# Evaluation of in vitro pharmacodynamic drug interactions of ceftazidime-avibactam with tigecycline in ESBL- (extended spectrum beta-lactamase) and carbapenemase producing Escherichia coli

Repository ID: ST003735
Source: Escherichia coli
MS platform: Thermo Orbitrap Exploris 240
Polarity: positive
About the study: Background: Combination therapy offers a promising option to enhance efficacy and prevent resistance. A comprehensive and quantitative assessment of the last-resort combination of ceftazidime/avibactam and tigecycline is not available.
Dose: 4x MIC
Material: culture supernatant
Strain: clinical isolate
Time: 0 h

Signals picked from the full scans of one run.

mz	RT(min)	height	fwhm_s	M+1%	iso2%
359.240	10.87	8.0e5	7	-	-
288.189	10.87	6.5e5	8	-	-
457.240	10.88	4.3e6	7	22	4
346.183	10.88	1.6e6	5	16	-
343.172	10.90	2.6e6	6	-	-
414.198	10.90	1.0e6	10	22	-
148.035	10.90	8.0e5	10	-	-
290.135	10.90	7.5e5	6	-	-
267.101	10.91	5.6e6	9	12	5
148.057	10.91	5.1e6	7	3	-
148.056	10.91	2.4e6	9	7	-
375.224	10.91	2.0e6	12	-	-
153.077	10.91	2.0e6	8	-	-
149.057	10.91	1.9e6	8	-	-
148.065	10.91	1.6e6	8	-	-
131.034	10.91	1.5e6	8	-	-
297.108	10.91	1.3e6	6	-	-
132.054	10.91	6.4e5	8	-	-
85.028	10.93	9.2e5	8	-	-
228.416	10.93	7.1e5	13	-	-
218.125	10.94	4.0e6	8	9	-
290.210	10.94	1.1e6	6	-	-
130.053	10.94	7.6e5	6	-	-
451.266	10.94	7.3e5	7	-	-
131.053	10.96	5.2e6	9	-	-
476.282	10.96	1.7e6	8	30	-
85.048	10.96	1.4e6	8	-	-
556.319	10.96	1.2e6	10	25	-
230.150	10.96	6.2e5	14	-	-
148.035	10.97	1.2e6	8	-	-
148.066	10.97	6.7e5	9	-	-
243.170	10.99	4.8e6	6	13	-
261.194	10.99	3.6e6	6	-	-
177.087	10.99	2.2e6	5	-	-
129.102	10.99	2.0e6	6	-	-
84.079	10.99	1.8e6	6	-	-
244.129	10.99	1.7e6	6	-	-
84.081	10.99	1.4e6	6	-	-
502.298	10.99	9.9e5	8	18	-
295.178	10.99	9.8e5	6	-	-
65.050	10.99	9.0e5	6	-	-
84.080	10.99	8.6e5	15	-	-
519.386	11.01	2.1e6	4	17	-
282.179	11.01	8.3e5	6	-	-
416.177	11.02	8.4e5	6	-	-
376.171	11.04	1.8e6	7	-	-
299.100	11.04	1.2e6	19	-	-
246.181	11.04	1.1e6	5	-	-
456.209	11.04	1.1e6	14	28	-
361.701	11.04	9.8e5	7	40	-
159.076	11.04	7.0e5	6	-	-
345.249	11.05	6.7e6	6	19	-
528.314	11.05	5.5e6	7	23	4
343.234	11.05	2.0e6	28	19	-
415.193	11.05	1.8e6	6	14	-
488.308	11.05	1.6e6	7	24	-
610.282	11.05	1.3e6	29	37	-
442.229	11.05	9.3e5	7	25	-
514.298	11.05	9.2e5	11	-	-
409.244	11.07	5.1e6	8	19	-
499.298	11.07	3.8e6	7	24	5
260.160	11.07	2.0e6	8	13	-
612.346	11.07	8.4e5	9	32	-
201.087	11.07	8.4e5	6	-	-
737.357	11.07	8.0e5	8	38	-
584.267	11.07	7.9e5	9	30	-
189.087	11.08	8.6e5	7	-	-
302.171	11.10	4.0e6	10	14	-
331.234	11.10	3.8e6	9	17	-
72.081	11.10	3.8e6	12	-	-
458.297	11.10	2.5e6	7	18	-
203.139	11.10	1.3e6	20	8	-
362.156	11.10	1.3e6	7	17	-
485.308	11.10	1.1e6	8	26	-
568.272	11.10	7.8e5	19	24	-
388.171	11.10	6.9e5	10	23	-
354.115	11.11	1.8e6	9	13	9
70.065	11.13	4.9e6	12	-	-
319.140	11.13	4.8e6	10	18	-
499.251	11.13	1.4e6	7	23	-
180.087	11.13	6.6e5	8	-	-
412.171	11.14	4.7e6	7	25	3
446.735	11.14	2.9e6	9	38	-
106.050	11.14	2.8e6	72	-	-
543.240	11.14	8.7e5	11	30	-
324.119	11.14	8.7e5	8	14	-
423.260	11.14	6.4e5	8	31	-
190.118	11.16	4.3e6	6	7	-
618.324	11.16	2.3e6	13	32	-
390.211	11.16	1.8e6	11	37	-
446.243	11.16	1.4e6	12	15	10
173.092	11.16	9.1e5	7	-	-
354.177	11.16	8.6e5	7	23	-
231.097	11.16	6.6e5	15	-	-
368.147	11.16	6.2e5	9	-	-
343.161	11.18	1.8e6	18	-	-
389.239	11.18	1.6e6	7	18	-
260.187	11.18	1.1e6	6	-	-
201.984	11.18	7.7e5	6	-	-
118.086	11.19	6.6e6	14	-	-
603.334	11.19	1.7e6	16	39	-
274.212	11.22	2.4e6	8	14	-
74.060	11.22	1.7e6	28	-	-
86.096	11.24	6.6e6	70	-	-
70.065	11.24	5.6e6	16	-	-
375.224	11.24	3.5e6	7	19	-
289.200	11.24	3.0e6	9	8	5
120.081	11.25	1.8e6	304	-	-
376.171	11.27	3.5e6	9	17	-
387.187	11.27	1.6e6	13	22	-
690.402	11.27	7.0e5	8	34	-
201.087	11.28	4.5e6	7	7	-
604.282	11.28	1.0e6	17	30	-
225.123	11.28	9.7e5	13	13	-
625.341	11.30	5.8e6	7	29	5
313.174	11.30	2.8e6	8	35	-
665.361	11.30	7.1e5	6	33	-
342.177	11.31	4.4e6	7	15	-
207.097	11.31	4.0e6	6	7	-
317.218	11.31	2.2e6	8	-	-
334.180	11.31	1.4e6	9	30	-
189.087	11.31	1.2e6	6	-	-
240.098	11.31	1.1e6	6	-	-
388.183	11.31	7.7e5	11	21	-
223.075	11.31	7.4e5	8	-	-
330.202	11.31	6.3e5	10	17	-
118.086	11.33	6.3e6	21	-	-
375.206	11.33	1.7e6	12	23	-
601.341	11.34	1.6e6	7	28	-
584.339	11.34	1.4e6	9	23	-
375.235	11.36	9.1e5	10	-	-
321.192	11.36	8.3e5	19	-	-
746.382	11.38	1.1e6	9	45	-
641.376	11.38	9.9e5	13	-	-
486.292	11.39	1.7e6	8	25	-
440.238	11.39	1.0e6	20	45	-
255.134	11.39	7.9e5	10	-	-
558.324	11.41	2.8e6	7	26	5
218.113	11.41	2.3e6	6	12	-
241.079	11.41	1.6e6	6	9	-
177.087	11.41	1.1e6	6	-	-
451.230	11.42	6.3e5	8	-	-
374.156	11.42	6.2e5	6	-	-
320.145	11.44	9.1e5	7	-	-
156.077	11.44	7.5e5	12	-	-
277.127	11.44	6.8e5	9	-	-
408.222	11.44	6.4e5	8	44	-
417.245	11.45	6.6e5	16	-	-
72.081	11.47	3.9e6	20	-	-
130.086	11.47	8.7e5	168	-	-
90.055	11.48	5.1e6	17	-	-
403.230	11.48	4.0e6	8	16	-
104.070	11.48	3.1e6	44	-	-
402.246	11.48	6.5e5	13	-	-
476.282	11.50	5.3e6	6	20	-
70.065	11.50	4.8e6	9	-	-
517.225	11.50	9.3e5	8	23	-
542.256	11.51	1.9e6	13	30	-
440.166	11.51	1.1e6	6	21	-
259.129	11.51	8.8e5	8	-	-
356.193	11.51	7.5e5	15	-	-
84.081	11.51	7.2e5	6	-	-
260.187	11.53	2.0e6	14	-	-
519.386	11.53	1.8e6	10	34	-
226.082	11.53	1.6e6	9	13	-
472.215	11.53	1.5e6	6	27	-
278.153	11.53	9.4e5	11	-	-
643.352	11.53	7.6e5	7	25	-
282.179	11.54	1.0e6	11	12	-
253.085	11.54	8.3e5	18	-	-
564.238	11.54	6.9e5	10	25	-
133.061	11.54	6.5e5	6	-	-
150.058	11.56	4.7e6	18	-	-
485.235	11.56	1.4e6	15	20	-
602.325	11.56	1.4e6	7	29	-
207.097	11.57	2.0e6	7	-	-
294.167	11.57	1.9e6	11	16	-
597.335	11.59	4.3e6	9	26	6
242.186	11.59	3.3e6	17	14	-
261.194	11.59	2.4e6	16	-	-
810.361	11.59	2.1e6	12	43	13
554.304	11.59	1.5e6	8	30	-
379.209	11.59	8.5e5	10	19	-
604.282	11.59	6.9e5	7	36	-
630.272	11.59	6.5e5	9	-	-
74.060	11.61	1.5e6	5	-	-
416.166	11.61	8.7e5	8	29	-
352.063	11.61	6.4e5	7	-	-
86.095	11.61	6.3e5	17	-	-
205.082	11.62	3.0e6	6	9	-
357.249	11.62	1.2e6	17	20	-
248.124	11.62	7.4e5	7	-	-
260.189	11.64	2.0e6	16	-	-
514.287	11.64	9.4e5	7	28	-
508.297	11.64	6.7e5	6	-	-
271.090	11.65	3.9e6	7	11	-
497.208	11.65	1.9e6	6	21	-
250.105	11.65	1.2e6	6	-	-
423.224	11.67	7.5e6	6	21	-
90.055	11.68	4.9e6	29	-	-
375.224	11.68	4.3e6	6	18	-
213.087	11.68	6.4e5	6	-	-
504.277	11.70	2.2e6	7	19	-
497.283	11.70	1.9e6	6	25	-
72.081	11.71	3.6e6	13	-	-
418.218	11.71	3.4e6	9	24	-
350.156	11.71	8.3e5	6	16	-
319.140	11.73	7.4e6	13	17	-
299.100	11.73	5.7e6	10	10	-
249.145	11.73	3.6e6	6	21	-
362.156	11.73	2.0e6	13	15	-
148.060	11.73	1.7e6	11	-	-
374.156	11.73	1.6e6	8	18	-
317.145	11.73	1.1e6	8	-	-
444.172	11.73	1.1e6	6	22	-
187.071	11.73	9.9e5	6	-	-
257.161	11.73	9.0e5	9	30	-
573.251	11.73	8.9e5	8	-	-
295.095	11.74	7.0e6	6	11	5
116.034	11.74	5.3e6	3	-	-
184.073	11.74	2.5e6	11	6	-
553.290	11.74	1.9e6	8	55	-
376.171	11.74	1.2e6	6	15	-
189.087	11.74	8.3e5	8	-	-
192.086	11.74	7.0e5	8	-	-
110.071	11.76	5.3e6	3	-	-
70.029	11.76	1.5e6	4	-	-
427.182	11.76	1.3e6	16	-	-
373.172	11.76	9.7e5	6	19	-
270.108	11.76	6.3e5	7	-	-
74.024	11.78	6.4e6	6	-	-
135.048	11.78	4.3e6	7	-	-
70.065	11.78	3.8e6	6	-	-
138.058	11.78	7.1e5	7	-	-
331.234	11.79	1.0e6	7	23	-
235.092	11.81	6.0e6	6	11	-
416.159	11.81	2.6e6	6	18	5
217.082	11.81	6.8e5	12	-	-
329.157	11.81	6.7e5	5	-	-
306.159	11.82	6.5e6	6	14	5
156.072	11.82	1.7e6	7	-	-
471.292	11.82	7.9e5	11	27	-
460.251	11.84	8.1e5	7	-	-
74.060	11.85	1.3e6	103	-	-
158.081	11.88	1.0e6	13	-	-
448.182	11.88	7.1e5	9	-	-
375.235	11.90	9.3e5	15	19	-
526.298	11.90	6.7e5	8	24	-
294.167	11.91	4.7e6	12	16	-
70.065	11.91	4.6e6	34	-	-
150.058	11.91	4.4e6	15	-	-
361.244	11.91	1.0e6	10	20	-
452.202	11.91	6.8e5	7	-	-
205.082	11.93	4.8e6	7	10	-
163.071	11.93	1.9e6	7	-	-
70.064	11.93	9.2e5	9	-	-
187.071	11.93	8.6e5	7	-	-
170.045	11.93	6.8e5	6	-	-
411.217	11.94	4.1e6	19	50	-
275.184	11.94	2.5e6	7	-	-
115.088	11.94	7.1e5	13	-	-
235.119	11.96	3.3e6	10	15	-
175.144	11.96	2.8e6	6	13	-
157.074	11.96	2.7e6	13	-	-
274.177	11.96	1.2e6	7	-	-
414.271	11.98	8.8e5	12	18	-
254.127	11.98	7.8e5	10	-	-
120.065	12.01	4.4e6	35	-	-
72.081	12.01	4.0e6	8	-	-
469.276	12.01	1.3e6	6	20	-
331.234	12.01	1.2e6	6	17	-
498.303	12.01	1.0e6	6	22	-
189.160	12.02	6.7e6	6	10	-
118.086	12.02	5.9e6	6	-	-
129.102	12.02	1.8e6	7	-	-
375.224	12.04	6.2e6	11	17	-
491.355	12.04	5.4e6	6	26	-
362.156	12.04	4.7e6	6	17	-
247.179	12.04	3.8e6	7	9	-
643.340	12.04	1.6e6	9	33	-
84.081	12.04	1.2e6	9	-	-
84.079	12.04	1.0e6	7	-	-
61.546	12.04	7.6e5	7	-	-
84.080	12.04	7.2e5	6	-	-
72.081	12.07	3.3e6	6	-	-
118.086	12.08	5.7e6	5	-	-
423.224	12.08	8.3e5	8	-	-
479.224	12.08	7.6e5	31	35	-
299.100	12.10	6.2e6	10	8	-
259.092	12.10	2.0e6	11	10	-
341.218	12.10	1.2e6	17	-	-
226.082	12.11	6.6e6	6	11	-
157.080	12.11	2.0e6	6	-	-
187.071	12.11	8.0e5	6	-	-
182.092	12.13	1.1e6	9	-	-
180.077	12.13	7.5e5	6	-	-
86.096	12.14	5.3e6	6	-	-
303.202	12.16	5.5e6	7	13	-
136.589	12.16	1.3e6	6	-	-
472.276	12.18	6.7e6	12	23	4
118.086	12.18	5.7e6	6	-	-
104.070	12.18	2.7e6	32	-	-
558.251	12.19	9.7e5	6	24	-
586.319	12.19	6.5e5	7	27	-
424.182	12.21	9.5e5	8	30	-
328.185	12.21	9.4e5	8	33	-
449.188	12.21	8.8e5	6	17	-
497.259	12.21	8.4e5	8	53	-
317.218	12.22	3.9e6	6	16	-
436.208	12.22	2.5e6	9	46	-
373.172	12.22	1.3e6	6	16	-
333.192	12.24	6.9e5	6	-	-
446.261	12.25	1.2e6	19	-	-
274.200	12.27	9.5e5	9	-	-
400.230	12.28	3.2e6	9	19	-
217.082	12.28	1.6e6	6	9	-
275.184	12.30	6.9e6	8	6	-
547.367	12.30	3.7e6	6	23	-
72.079	12.30	1.1e6	8	-	-
68.547	12.30	8.4e5	9	-	-
257.075	12.30	7.1e5	7	-	-
296.169	12.30	6.9e5	7	-	-
361.219	12.30	6.3e5	7	-	-
274.124	12.33	7.4e5	7	-	-
322.187	12.35	7.0e6	6	14	-
193.082	12.35	3.3e6	6	7	-
274.195	12.35	2.3e6	8	-	-
404.203	12.35	1.1e6	7	-	-
76.039	12.35	7.0e5	55	-	-
90.055	12.36	4.9e6	25	-	-
695.340	12.36	2.2e6	11	65	-
561.780	12.36	8.8e5	12	-	-
170.092	12.36	7.1e5	6	-	-
407.229	12.38	4.5e6	6	19	-
421.186	12.38	9.9e5	6	-	-
86.096	12.39	5.6e6	11	-	-
365.185	12.39	1.0e6	5	17	-
118.086	12.41	5.9e6	5	-	-
70.065	12.41	4.5e6	38	-	-
150.058	12.41	4.2e6	25	-	-
767.403	12.41	7.4e5	8	41	-
343.209	12.41	6.6e5	5	-	-
460.313	12.42	2.5e6	9	25	-
362.156	12.44	3.8e6	6	19	-
241.082	12.44	1.3e6	6	16	-
542.256	12.44	1.2e6	6	-	-
299.085	12.44	9.7e5	6	-	-
226.155	12.44	7.9e5	10	18	-
553.199	12.44	6.8e5	5	-	-
176.055	12.45	5.2e6	6	7	-
88.039	12.45	1.2e6	6	-	-
429.245	12.45	7.1e5	10	22	-
161.128	12.47	1.1e6	6	-	-
272.160	12.47	7.6e5	6	-	-
267.158	12.47	7.5e5	12	-	-
278.664	12.48	2.6e6	6	30	-
497.259	12.48	1.6e6	9	53	-
133.584	12.48	1.4e6	10	-	-
431.188	12.48	7.8e5	6	23	-
556.319	12.48	6.4e5	6	26	-
432.172	12.48	6.3e5	7	-	-
449.188	12.48	6.2e5	6	-	-
175.119	12.50	4.8e6	6	8	-
273.169	12.50	2.0e6	6	-	-
227.114	12.50	1.8e6	7	13	-
294.181	12.51	3.5e6	6	18	-
378.151	12.51	2.3e6	6	16	-
106.050	12.51	1.7e6	8	-	-
191.066	12.53	2.4e6	6	6	-
137.091	12.53	2.0e6	6	-	-
246.174	12.53	1.3e6	7	-	-
118.086	12.55	5.0e6	6	-	-
147.113	12.55	1.0e6	12	-	-
382.172	12.55	6.8e5	15	-	-
228.171	12.56	2.9e6	8	11	-
247.179	12.56	2.0e6	8	10	-
403.230	12.56	1.0e6	7	20	-
72.079	12.56	9.7e5	7	-	-
86.096	12.58	5.6e6	18	-	-
217.082	12.58	5.5e6	6	8	-
72.081	12.58	3.8e6	39	-	-
517.772	12.58	2.3e6	8	54	-
348.140	12.58	1.0e6	6	-	-
129.102	12.58	6.4e5	16	-	-
562.278	12.59	1.1e6	13	57	-
360.140	12.59	8.1e5	5	-	-
361.208	12.61	6.7e6	7	17	-
404.203	12.61	3.0e6	6	19	-
303.202	12.61	1.1e6	7	15	-
150.058	12.62	4.2e6	9	-	-
372.224	12.62	2.7e6	10	19	-
192.087	12.64	1.6e6	9	9	-
148.060	12.64	1.0e6	37	-	-
373.172	12.64	6.5e5	6	22	-
198.076	12.65	7.0e5	11	-	-
386.240	12.67	6.6e5	8	24	-
334.180	12.68	1.3e6	11	34	-
270.181	12.68	6.4e5	11	-	-
120.065	12.70	3.7e6	69	-	-
425.262	12.70	3.2e6	10	20	-
